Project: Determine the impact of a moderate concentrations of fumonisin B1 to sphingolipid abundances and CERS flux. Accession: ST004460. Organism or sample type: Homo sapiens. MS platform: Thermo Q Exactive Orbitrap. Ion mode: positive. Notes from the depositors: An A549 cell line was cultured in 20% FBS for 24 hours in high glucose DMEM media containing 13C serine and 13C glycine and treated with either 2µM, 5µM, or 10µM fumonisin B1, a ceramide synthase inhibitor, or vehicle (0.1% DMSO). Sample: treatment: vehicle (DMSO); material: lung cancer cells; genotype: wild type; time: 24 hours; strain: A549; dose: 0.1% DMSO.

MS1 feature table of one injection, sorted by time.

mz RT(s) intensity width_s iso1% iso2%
297.083 61 2.4e5 9 5 12
705.645 63 6.0e5 2 7 2
537.880 64 4.4e5 3 16 -
555.890 64 3.7e5 3 17 -
597.937 64 1.9e5 4 - -
321.008 65 2.8e5 2 - -
278.961 65 2.4e5 4 - -
352.935 69 2.5e5 10 - -
392.191 69 1.6e5 15 - -
237.029 70 4.2e5 11 - -
320.170 75 7.2e5 15 14 1
309.591 76 5.2e5 4 - -
307.083 76 3.5e5 5 39 -
310.088 76 2.6e5 4 22 -
613.160 77 5.6e5 6 38 -
608.089 77 5.4e5 6 18 4
322.077 77 5.4e5 7 12 -
305.098 77 2.1e5 6 14 -
664.117 78 5.0e5 4 25 10
310.097 78 3.3e5 5 7 -
310.113 78 2.5e5 6 12 -
272.080 78 2.1e5 5 10 -
405.009 78 1.6e5 5 - -
270.064 78 3.2e5 4 8 -
245.063 78 2.4e5 10 - -
282.118 78 1.7e5 5 11 -
344.059 79 3.4e5 4 13 -
630.071 79 2.6e5 4 19 -
289.089 79 2.0e5 17 14 -
639.155 79 1.6e6 4 18 7
310.057 79 1.4e6 5 9 3
637.148 79 1.1e6 4 26 -
331.111 79 5.3e5 6 12 23
635.141 79 2.1e5 4 36 -
327.080 79 2.0e5 5 - -
661.137 80 7.7e5 4 17 7
659.130 80 4.8e5 5 32 -
681.112 80 3.9e5 5 31 -
332.039 81 1.2e6 8 10 -
683.119 81 5.6e5 5 16 9
389.997 81 4.2e5 7 8 32
705.101 81 2.9e5 6 20 -
242.100 81 4.6e5 7 - -
383.116 81 3.4e5 26 - -
375.036 81 2.5e5 6 - -
703.094 81 2.0e5 6 37 -
374.032 81 1.8e5 8 25 -
331.920 82 2.8e5 16 - -
447.956 82 2.4e5 8 - -
378.925 82 1.7e5 14 - -
449.953 82 1.6e5 8 - -
387.882 82 2.9e5 10 - -
389.879 82 2.8e5 13 - -
445.841 82 2.4e5 12 - -
261.011 82 2.0e5 18 - -
271.965 83 1.2e6 16 6 31
447.838 83 3.1e5 12 - -
505.797 83 2.1e5 12 - -
494.843 83 1.9e5 9 - -
338.051 83 1.8e5 9 - -
376.928 83 1.7e5 10 - -
376.732 83 7.1e5 12 - -
329.923 83 4.3e5 14 - -
318.773 83 3.7e5 12 - -
401.820 83 1.6e5 14 - -
430.697 85 1.7e6 11 - -
316.776 85 1.2e6 13 - -
494.647 85 2.8e5 10 - -
378.729 85 1.6e5 12 - -
372.738 85 2.1e6 13 - -
258.818 85 1.9e6 14 - -
432.694 85 1.8e6 11 - -
374.735 85 1.6e6 13 - -
490.653 85 1.3e6 11 - -
312.782 85 1.2e6 13 - -
488.655 85 1.2e6 10 - -
370.741 85 1.1e6 11 - -
548.611 85 8.2e5 10 - -
428.700 85 7.7e5 10 - -
492.650 85 7.7e5 10 - -
546.614 85 6.1e5 10 - -
608.567 85 4.9e5 9 - -
486.658 85 4.2e5 10 - -
436.688 85 2.9e5 10 - -
552.605 85 2.5e5 9 - -
287.900 85 2.1e5 17 - -
403.817 85 1.8e5 15 - -
434.691 86 8.5e5 11 - -
550.608 86 5.6e5 10 - -
260.815 86 4.3e5 12 - -
604.573 86 3.6e5 10 - -
610.564 86 2.7e5 10 - -
314.779 86 1.8e6 13 - -
232.154 86 4.1e5 11 - -
506.627 86 3.6e5 12 - -
343.862 86 2.6e5 15 - -
345.859 86 2.5e5 15 - -
544.617 86 2.2e5 9 - -
662.531 86 1.7e5 12 - -
664.528 87 2.6e5 10 - -
572.656 87 2.5e5 12 - -
666.526 87 2.5e5 9 - -
598.697 87 2.0e5 13 - -
596.700 87 3.4e5 13 - -
534.748 87 2.5e5 15 - -
622.544 87 2.0e5 12 - -
606.570 88 6.2e5 10 - -
388.712 88 6.0e5 13 - -
456.738 88 5.0e5 14 - -
448.668 88 4.5e5 13 - -
450.665 88 2.8e5 12 - -
516.694 88 2.3e5 12 - -
397.147 88 1.6e5 13 - -
624.541 88 1.6e5 12 - -
280.865 88 1.5e6 16 - -
285.903 88 2.8e5 16 - -
564.585 88 2.6e5 12 - -
325.126 89 1.2e6 12 14 -
338.824 89 1.1e6 14 - -
396.783 89 1.0e6 13 - -
398.780 89 7.4e5 14 - -
272.795 89 6.5e5 13 - -
480.783 89 5.6e5 14 - -
446.671 89 5.2e5 13 - -
390.709 89 5.1e5 13 - -
514.697 89 3.8e5 14 - -
452.744 89 3.5e5 13 - -
504.629 89 3.2e5 13 - -
508.624 89 2.9e5 12 - -
386.715 89 2.8e5 12 - -
570.659 89 2.3e5 12 - -
444.674 89 2.3e5 13 - -
306.958 89 1.6e5 19 - -
573.252 89 1.6e5 9 - -
330.753 89 3.9e5 13 - -
652.662 89 2.8e5 12 - -
654.659 89 2.4e5 13 - -
616.751 89 2.1e5 15 - -
630.614 89 1.9e5 12 - -
510.703 89 1.8e5 13 - -
528.674 89 1.7e5 12 - -
478.786 90 8.3e5 15 - -
394.786 90 6.0e5 14 - -
340.821 90 5.1e5 14 - -
558.792 90 4.5e5 15 - -
538.742 90 4.3e5 15 - -
562.786 90 4.2e5 16 - -
332.750 90 2.4e5 13 - -
472.712 90 2.0e5 12 - -
246.170 90 1.7e5 9 - -
530.671 90 1.5e5 12 - -
220.910 90 1.5e6 17 - -
418.830 90 1.1e6 15 - -
560.789 90 6.6e5 17 - -
476.789 90 5.2e5 15 - -
594.703 90 3.2e5 13 - -
494.760 90 2.9e5 15 - -
414.754 90 2.5e5 13 - -
566.582 90 2.2e5 12 - -
458.735 90 2.0e5 13 - -
540.739 90 1.8e5 15 - -
622.742 90 1.8e5 12 - -
336.827 91 7.3e5 15 - -
454.741 91 6.5e5 14 - -
512.700 91 3.9e5 14 - -
620.745 91 3.6e5 15 - -
354.798 91 3.3e5 14 - -
678.703 91 3.0e5 13 - -
274.792 91 2.9e5 12 - -
470.715 91 2.5e5 14 - -
452.903 91 2.0e5 23 - -
562.588 91 2.0e5 13 - -
482.780 91 1.8e5 11 - -
592.706 91 1.5e5 14 - -
420.827 91 1.4e6 16 - -
362.868 91 1.3e6 17 - -
222.907 91 1.3e6 17 - -
502.830 91 9.8e5 17 7 -
422.824 91 6.5e5 15 - -
238.881 91 6.3e5 18 - -
536.745 91 5.2e5 14 - -
270.797 91 4.6e5 12 - -
282.862 91 4.5e5 16 - -
364.865 91 4.2e5 16 - -
241.068 91 2.4e5 18 - -
328.756 91 2.1e5 11 - -
352.801 91 2.1e5 15 - -
287.939 91 1.8e5 12 - -
232.935 91 1.8e5 17 - -
248.999 91 1.8e5 17 - -
574.653 91 1.7e5 13 - -
302.913 92 1.9e6 20 - -
278.868 92 1.5e6 17 - -
304.910 92 1.2e6 22 - -
500.833 92 7.6e5 17 - -
460.846 92 5.3e5 22 - -
642.792 92 5.1e5 18 - -
436.801 92 5.0e5 15 - -
618.748 92 4.4e5 14 - -
296.839 92 3.8e5 15 - -
